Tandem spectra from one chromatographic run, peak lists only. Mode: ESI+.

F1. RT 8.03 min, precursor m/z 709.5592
111.1168 1
184.0747 2
217.1037 1
307.0943 1
349.2120 1
353.2661 100
353.3389 1
354.2688 18
355.2699 3
363.7677 2
364.2625 1
369.2216 1
377.2691 3
379.2818 85
380.2884 14
381.2871 3
383.1641 1
477.2355 1

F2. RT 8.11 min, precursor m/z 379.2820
114.9969 6
131.0007 8
149.0126 6
151.1142 6
152.0101 6
157.0167 13
159.0277 6
165.0193 6
166.9984 6
167.0206 11
171.0168 6
179.0179 8
184.0756 6
186.9868 6
189.0102 9
191.0383 6
209.0154 12
226.0338 6
229.0516 7
278.1086 6
335.1640 7
379.2847 100

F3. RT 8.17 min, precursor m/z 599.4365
192.1024 1
217.0252 1
295.9605 1
303.2116 1
319.1939 27
320.1974 7
321.2274 3
330.0443 1
337.2057 100
337.3588 1
338.2093 18
339.2166 3
352.0566 1
355.2145 16
356.2185 4
357.2148 2
357.2473 3
360.2229 2
375.1784 1
392.2405 1

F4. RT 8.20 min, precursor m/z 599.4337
167.0176 1
197.0058 1
226.0410 1
229.0880 1
260.9447 2
293.0691 1
303.2180 3
307.2675 2
319.1949 19
320.2021 4
321.2275 6
337.2043 100
337.2502 3
338.2086 14
339.2357 2
355.2137 30
356.2141 4
357.2131 2
419.0352 2
497.2716 2
554.8479 1

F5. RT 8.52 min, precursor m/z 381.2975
131.0013 20
143.0008 23
153.0182 22
157.0163 23
161.0109 26
165.0214 25
167.0390 19
170.9953 59
171.0331 20
172.9962 19
174.9915 75
176.9849 22
181.0535 32
185.0110 84
187.0092 32
189.0058 100
191.0007 53
195.0682 21
199.0274 49
203.0199 63
205.0177 34
337.1738 20

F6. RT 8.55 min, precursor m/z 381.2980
131.0007 32
142.9984 23
145.0151 18
153.0185 33
157.0145 35
167.0408 22
170.9954 43
171.0305 31
172.9925 17
174.9911 99
176.9857 28
177.0214 22
185.0110 70
186.0155 24
187.0061 29
189.0062 100
191.0034 26
195.0690 33
199.0251 51
201.0238 20
203.0217 56
213.0375 17

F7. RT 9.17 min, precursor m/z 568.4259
146.1019 12
157.0975 13
159.1192 35
173.1349 16
174.1377 15
183.1170 20
185.1345 28
187.1468 31
197.1337 29
201.1653 17
209.1316 18
211.1472 13
224.1493 21
275.1817 14
281.2940 18
282.2810 100
283.2066 16
283.2832 28
309.3286 28
310.3131 55
311.3123 27
328.3456 15

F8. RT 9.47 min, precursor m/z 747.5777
105.0718 6
109.1045 10
117.0937 5
153.1301 5
184.0716 66
267.2723 10
279.2632 4
308.2899 6
309.3011 5
310.3077 3
339.2921 6
341.3061 6
361.2715 8
387.2893 4
447.2888 3
602.5219 9
603.5289 32
604.5384 14
605.5496 100
606.5536 44
607.5582 12
703.4647 3

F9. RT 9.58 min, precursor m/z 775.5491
123.1169 4
175.1336 6
184.0748 100
185.0762 7
233.1794 6
331.2109 10
332.2160 4
361.2890 4
386.2941 5
447.2921 7
448.2990 8
487.3275 3
505.3398 7
563.3881 8
619.4011 4
621.4452 5
631.5652 9
632.5693 8
633.5834 12
634.5831 6
635.5894 5
737.5004 7

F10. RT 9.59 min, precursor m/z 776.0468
117.0901 14
157.1230 14
175.1364 15
184.0729 100
185.0778 13
233.1849 11
291.2173 8
313.1980 8
389.2514 22
447.2901 20
505.3361 23
561.3542 8
562.3507 8
563.3733 15
564.3954 10
621.4199 9
622.4199 10
631.5698 12
633.5748 24
634.5889 23
679.4679 14
738.4999 11

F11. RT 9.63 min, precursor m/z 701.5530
184.0730 100
185.0787 4
223.0650 10
224.0649 5
225.0545 4
263.2405 5
266.2871 5
279.2721 3
285.0163 4
299.0563 5
300.0627 4
313.6891 3
337.2723 13
338.2931 3
355.0703 20
356.0685 5
359.0251 9
364.2673 3
366.1086 3
429.0921 4
430.0949 3
698.9567 3

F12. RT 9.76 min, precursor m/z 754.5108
87.0430 55
117.0916 51
123.1203 46
184.0742 100
194.1438 34
203.1287 97
229.1455 43
253.9693 33
255.1753 34
291.2801 34
341.1925 38
359.2040 58
362.2697 47
417.2578 92
533.3435 43
563.5167 36
591.3629 57
592.3795 46
649.4081 66
684.4823 35
733.4974 38
734.4757 51

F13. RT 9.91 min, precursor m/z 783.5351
87.0467 3
98.9830 2
117.0937 2
174.9557 3
175.1315 4
184.0733 100
185.0779 10
203.1257 3
235.1561 2
261.1633 2
279.1826 6
319.2096 2
359.1997 3
416.2243 3
458.2789 2
475.2953 4
533.3342 5
591.3681 6
707.4506 3
709.4520 3
765.5001 3
766.5020 2

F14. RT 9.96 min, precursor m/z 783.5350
86.0972 3
143.0070 3
184.0737 100
185.0766 6
197.1126 3
200.1361 3
203.1262 7
223.0623 3
226.0456 3
229.1436 3
233.1787 5
261.1660 3
279.1748 3
303.0515 3
342.0197 3
417.2478 3
533.3150 4
587.4170 3
592.3683 3
707.4567 3
724.5817 3
765.4765 3

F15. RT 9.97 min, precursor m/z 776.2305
167.0586 38
184.0733 24
223.0620 28
225.0421 15
281.0491 23
285.0114 30
297.0889 13
299.0609 66
300.0616 17
303.0181 13
341.0151 14
355.0697 100
356.0677 39
357.0717 13
359.0274 60
361.0305 14
371.1006 30
372.1083 19
373.0817 20
429.0927 19
430.0925 12
445.1165 16

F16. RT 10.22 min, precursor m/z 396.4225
135.1173 6
177.9811 7
182.0383 6
199.0262 6
228.2333 18
264.2606 6
324.2697 5
394.3456 33
396.4210 100

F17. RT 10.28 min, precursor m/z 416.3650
107.0489 2
122.0698 5
124.0854 3
138.0681 2
149.0948 4
150.0670 31
151.0756 100
152.0800 22
163.0731 6
163.1134 3
164.0840 6
173.0950 2
173.1398 1
176.0858 2
177.0911 10
178.0961 3
190.1003 2
191.1073 28
192.1222 2
205.1258 4
261.0999 1
416.3641 29

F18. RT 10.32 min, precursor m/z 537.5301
109.1055 6
123.0431 7
157.1060 6
211.1554 5
247.2410 5
253.0398 6
282.2785 100
282.3339 5
283.2826 14
299.3059 6
300.3059 5
303.0302 6
307.1057 6
308.1260 6
310.3136 5
363.1688 10
364.1705 5
365.1789 9
441.3266 5
456.3708 5
497.0452 5
535.3264 18

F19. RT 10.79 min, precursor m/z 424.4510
95.0825 2
102.0926 3
107.0696 2
136.9930 2
140.9892 2
149.0067 2
177.0312 2
187.0468 2
198.9949 2
200.1999 22
201.2030 3
225.0374 2
228.2391 4
229.1860 2
255.2265 2
256.2635 9
402.1696 2
424.4504 100

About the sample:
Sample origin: Homo sapiens
Mass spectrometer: maXis
Study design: Untargeted LC-MS/MS metabolomics of human breast milk samples from healthy donors, extracted with methanol-water and run in plates alongside solvent blanks. The deposit is a sample collection without an intervention or group comparison.
This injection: clinical group: healthy; extract: methanol-water (4:1); method: positive ESI, C18 RP-UPLC, maXis Impact, 10 uL injection; material: breast milk
